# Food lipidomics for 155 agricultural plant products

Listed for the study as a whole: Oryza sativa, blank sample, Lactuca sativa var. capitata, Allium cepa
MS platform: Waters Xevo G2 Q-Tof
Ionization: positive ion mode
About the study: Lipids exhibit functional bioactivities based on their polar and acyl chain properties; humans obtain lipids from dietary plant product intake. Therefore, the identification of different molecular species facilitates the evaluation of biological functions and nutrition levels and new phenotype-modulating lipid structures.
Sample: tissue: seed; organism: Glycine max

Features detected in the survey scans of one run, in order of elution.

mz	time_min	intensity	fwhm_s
211.133	13.18	1.7e3	13
269.174	13.18	5.8e2	7
283.157	13.18	5.6e2	6
346.221	13.18	8.4e2	4
255.118	13.18	7.3e2	2
183.139	13.18	5.7e2	3
269.170	13.18	5.5e2	4
130.160	13.18	5.5e2	8
223.100	13.18	5.4e2	6
243.125	13.20	5.6e2	8
129.106	13.20	5.5e2	6
119.092	13.20	9.3e2	10
213.109	13.20	9.0e2	4
274.165	13.21	7.6e2	10
139.074	13.21	6.9e2	4
225.110	13.21	6.1e2	4
187.100	13.21	6.0e2	5
267.117	13.21	5.6e2	5
272.153	13.21	5.5e2	2
279.155	13.22	1.0e3	4
213.113	13.22	1.0e3	9
213.151	13.22	9.8e2	6
125.984	13.22	7.0e2	5
251.127	13.22	6.0e2	7
193.128	13.22	5.7e2	4
309.171	13.23	9.7e2	2
714.520	13.23	7.5e2	7
260.150	13.25	8.9e2	6
157.089	13.25	8.7e2	5
272.147	13.25	7.6e2	4
245.140	13.25	7.4e2	5
227.130	13.26	2.8e3	6
229.140	13.26	1.0e3	6
225.149	13.26	8.5e2	2
255.124	13.26	7.4e2	5
391.281	13.26	7.1e2	12
267.122	13.26	5.9e2	4
228.196	13.27	1.4e3	6
246.170	13.27	8.3e2	7
223.134	13.27	7.4e2	5
153.094	13.27	7.2e2	9
169.120	13.27	6.1e2	4
195.138	13.28	9.3e2	6
113.061	13.28	7.9e2	8
139.056	13.28	7.8e2	4
201.107	13.28	6.8e2	3
241.149	13.28	6.1e2	3
267.118	13.28	6.0e2	3
318.197	13.28	5.5e2	2
253.108	13.29	6.8e2	3
237.150	13.29	5.4e2	3
190.959	13.29	1.4e3	13
157.087	13.29	1.1e3	2
171.100	13.29	8.7e2	8
239.128	13.29	8.5e2	11
253.142	13.29	7.0e2	4
241.144	13.29	6.5e2	9
105.953	13.30	1.0e3	2
165.090	13.30	9.0e2	2
195.125	13.30	7.4e2	2
127.075	13.30	7.2e2	9
251.128	13.30	5.8e2	2
145.988	13.30	5.8e2	3
197.154	13.30	5.5e2	7
213.115	13.31	9.4e2	1
228.198	13.31	6.5e2	2
189.113	13.31	6.4e2	2
153.091	13.31	6.2e2	3
167.108	13.31	1.0e3	19
304.176	13.31	5.7e2	6
690.508	13.31	5.6e2	7
274.171	13.31	5.4e2	3
295.155	13.31	5.3e2	2
119.087	13.32	9.4e2	1
197.114	13.32	6.9e2	3
267.157	13.32	6.2e2	4
179.108	13.32	6.3e2	3
151.097	13.32	6.1e2	9
129.104	13.32	8.2e2	6
151.100	13.32	7.9e2	3
225.145	13.32	7.2e2	2
228.132	13.32	5.7e2	1
199.095	13.33	1.2e3	3
251.181	13.33	8.8e2	5
274.166	13.33	8.5e2	6
171.151	13.33	9.9e2	6
185.115	13.33	9.0e2	4
187.098	13.33	6.9e2	3
195.141	13.33	6.3e2	5
271.160	13.34	8.3e2	4
257.149	13.34	8.1e2	1
207.133	13.34	5.6e2	2
213.111	13.34	1.5e3	4
267.163	13.34	6.2e2	2
244.156	13.35	8.1e2	5
269.140	13.35	7.3e2	4
271.153	13.35	5.7e2	3
228.202	13.35	1.4e3	3
145.985	13.35	1.0e3	3
246.172	13.35	8.3e2	6
